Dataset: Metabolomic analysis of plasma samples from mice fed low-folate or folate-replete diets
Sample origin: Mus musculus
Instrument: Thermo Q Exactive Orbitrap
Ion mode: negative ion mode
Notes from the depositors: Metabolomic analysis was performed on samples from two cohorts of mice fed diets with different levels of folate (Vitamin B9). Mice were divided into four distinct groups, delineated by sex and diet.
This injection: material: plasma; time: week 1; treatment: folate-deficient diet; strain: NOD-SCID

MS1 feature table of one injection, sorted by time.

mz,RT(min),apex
112.041,6.87,5.0e4
207.069,6.87,4.9e4
266.039,6.87,4.8e4
170.083,6.87,4.5e4
361.096,6.87,3.9e4
189.058,6.87,3.8e4
210.078,6.87,3.3e4
122.976,6.89,1.4e5
130.051,6.89,1.2e5
239.093,6.89,5.4e4
318.001,6.89,4.8e4
203.042,6.89,4.8e4
305.177,6.89,4.2e4
404.124,6.89,4.0e4
223.135,6.89,3.5e4
167.054,6.89,3.3e4
369.061,6.91,4.2e5
93.046,6.91,3.0e5
225.036,6.91,1.6e5
278.125,6.91,1.3e5
173.093,6.91,7.6e4
285.046,6.91,6.5e4
236.932,6.91,6.3e4
257.115,6.91,5.4e4
759.859,6.91,5.2e4
250.145,6.91,4.9e4
219.019,6.91,4.8e4
461.161,6.91,4.5e4
86.025,6.91,3.7e4
249.025,6.91,3.7e4
305.019,6.91,3.5e4
222.890,6.91,3.3e4
167.035,6.93,9.1e4
174.017,6.93,7.7e4
92.022,6.93,6.2e4
183.042,6.93,6.0e4
244.060,6.93,5.9e4
231.088,6.93,4.0e4
365.137,6.93,3.5e4
126.056,6.93,3.5e4
